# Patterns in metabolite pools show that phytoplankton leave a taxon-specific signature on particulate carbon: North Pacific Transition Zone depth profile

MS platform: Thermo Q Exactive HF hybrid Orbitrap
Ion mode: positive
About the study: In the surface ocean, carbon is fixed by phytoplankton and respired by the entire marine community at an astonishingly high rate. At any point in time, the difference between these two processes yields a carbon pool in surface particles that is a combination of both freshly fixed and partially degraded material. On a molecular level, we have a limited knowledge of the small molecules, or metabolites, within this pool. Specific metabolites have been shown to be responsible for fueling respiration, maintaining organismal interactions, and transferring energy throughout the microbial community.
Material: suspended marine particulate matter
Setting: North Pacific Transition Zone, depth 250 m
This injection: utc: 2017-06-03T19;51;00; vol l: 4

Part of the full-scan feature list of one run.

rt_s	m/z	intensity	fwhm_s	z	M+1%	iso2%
274	160.087	2.6e4	12	-	-	-
275	192.138	3.7e4	21	-	-	-
275	135.092	3.6e4	14	-	-	-
275	110.080	3.4e4	56	-	-	-
275	340.123	3.3e4	13	-	-	-
275	168.088	3.1e4	11	-	-	-
275	209.103	3.0e4	16	-	-	-
275	328.202	3.7e4	85	-	-	-
275	270.279	3.4e4	15	-	-	-
276	147.092	3.0e4	8	-	-	-
277	199.181	4.7e4	14	-	-	-
277	299.161	4.3e4	16	-	-	-
277	484.177	3.8e4	19	-	-	-
277	295.117	3.1e4	16	-	-	-
278	187.999	6.1e4	9	-	-	-
278	461.139	5.1e4	67	-	-	-
278	280.121	3.3e4	40	-	-	-
278	93.045	3.1e4	17	-	-	-
279	190.050	4.7e4	201	-	-	-
279	85.051	4.3e4	11	-	-	-
279	166.109	3.5e4	15	-	-	-
279	214.065	3.3e4	11	-	-	-
279	154.086	2.8e4	24	-	-	-
279	173.092	2.7e4	11	-	-	-
280	144.077	3.7e4	45	-	-	-
280	212.895	3.4e4	14	-	-	-
280	240.171	2.8e4	10	-	-	-
281	164.118	5.8e4	185	-	-	-
281	208.108	4.7e4	191	-	-	-
281	331.202	4.5e4	267	-	-	-
281	262.144	3.7e4	12	-	-	-
281	154.061	3.5e4	15	-	-	-
281	370.821	3.5e4	5	-	-	-
281	342.218	2.9e4	17	-	-	-
282	339.345	1.3e5	210	-	-	-
282	281.888	8.4e4	39	-	-	-
282	313.044	6.0e4	244	-	-	-
282	297.181	4.2e4	52	-	-	-
282	95.086	4.2e4	87	-	-	-
282	366.210	3.9e4	20	-	-	-
